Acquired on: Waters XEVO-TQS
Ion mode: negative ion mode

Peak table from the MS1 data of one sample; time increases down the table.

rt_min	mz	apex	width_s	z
23.78	296.986	3.5e6	61	-
23.78	311.582	3.5e6	108	-
23.78	274.836	3.3e6	13	-
23.78	285.527	3.1e6	13	-
23.78	213.249	3.1e6	21	-
23.78	382.767	2.9e6	50	-
23.78	200.573	2.5e6	29	-
23.82	297.242	3.6e6	92	-
23.82	267.602	3.2e6	58	-
23.82	242.122	3.1e6	24	-
23.82	196.668	2.9e6	34	-
23.86	264.145	4.2e6	97	-
23.86	220.932	3.7e6	113	-
23.86	185.657	3.7e6	21	-
23.86	269.202	3.6e6	18	-
23.86	217.667	3.5e6	34	-
23.86	268.114	3.2e6	13	-
23.86	285.719	2.7e6	16	-
23.86	172.596	2.7e6	13	-
23.86	115.232	2.2e6	18	-
23.91	220.996	4.4e6	16	-
23.91	174.965	3.9e6	90	-
23.91	231.623	3.5e6	63	-
23.91	310.429	3.3e6	11	-
23.91	263.504	3.3e6	26	-
23.91	197.308	2.8e6	16	-
23.91	269.074	2.7e6	32	-
23.95	186.169	4.4e6	121	-
23.95	170.804	4.1e6	66	-
23.95	231.559	3.5e6	26	-
23.95	285.591	3.5e6	55	-
23.95	254.606	2.8e6	16	-
23.95	242.186	2.7e6	24	-
24.00	114.784	4.4e6	66	-
24.00	290.200	4.4e6	53	-
24.00	383.151	2.9e6	18	-
24.00	290.904	2.7e6	24	-
24.04	268.050	3.6e6	84	-
24.04	173.044	3.5e6	53	-
24.04	171.316	3.3e6	47	-
24.04	118.753	3.3e6	13	-
24.04	140.777	3.1e6	53	-
24.08	118.945	3.7e6	45	-
24.08	219.075	3.1e6	29	-
24.08	114.656	2.9e6	32	-
24.08	218.243	2.7e6	32	-
24.13	119.137	3.9e6	108	-
24.13	267.602	3.6e6	29	-
24.13	383.215	3.0e6	26	-
24.13	236.040	2.5e6	24	-
24.17	293.273	3.8e6	29	-
24.17	156.719	3.7e6	63	-
24.17	217.603	3.6e6	42	-
24.17	232.903	3.3e6	55	-
24.17	264.657	3.1e6	40	-
24.17	285.527	3.0e6	29	-
24.17	220.740	2.8e6	45	-
24.22	383.023	3.4e6	55	-
24.22	138.024	3.2e6	16	-
24.22	238.921	3.0e6	32	-
24.22	226.950	3.0e6	24	-
24.22	238.729	2.8e6	42	-
24.22	296.794	2.7e6	16	-
24.26	298.650	4.3e6	45	-
24.26	221.124	4.0e6	45	-
24.26	179.382	3.3e6	18	-
24.26	275.028	2.9e6	21	-
24.26	172.788	2.8e6	47	-
24.26	297.306	2.5e6	29	-
24.26	172.660	2.3e6	26	-
24.30	114.720	4.0e6	134	-
24.30	382.703	3.6e6	29	-
24.30	238.793	3.3e6	50	-
24.30	241.994	3.1e6	37	-
24.30	114.592	2.7e6	37	-
24.30	133.991	2.6e6	21	-
24.30	270.995	2.4e6	26	-
24.30	381.167	2.2e6	13	-
24.35	274.708	2.9e6	45	-
24.39	218.179	3.9e6	66	-
24.39	267.538	3.3e6	18	-
24.39	227.398	3.2e6	13	-
24.43	220.036	3.5e6	29	-
24.43	238.985	3.3e6	16	-
24.43	170.804	2.9e6	18	-
24.43	267.666	2.8e6	21	-
24.48	170.996	4.0e6	34	-
24.48	242.058	3.1e6	63	-
24.48	269.010	3.0e6	47	-
24.48	172.724	3.0e6	21	-
24.48	267.794	3.0e6	29	-
24.52	196.860	3.7e6	29	-
24.52	199.101	3.5e6	24	-
24.52	286.295	2.9e6	24	-
24.52	282.646	2.9e6	18	-
24.57	268.050	3.6e6	18	-
24.57	382.639	3.1e6	18	-
24.61	140.841	2.7e6	18	-
24.65	382.959	4.4e6	16	-
24.65	297.178	2.7e6	24	-
24.65	310.429	2.6e6	21	-
24.65	196.732	2.4e6	18	-
24.70	235.784	4.2e6	18	-
24.70	217.539	3.8e6	45	-
24.70	241.866	2.9e6	21	-
24.74	375.021	3.6e6	124	-
24.74	339.557	2.9e6	24	-
24.74	220.164	2.9e6	16	-
24.79	286.167	3.4e6	21	-
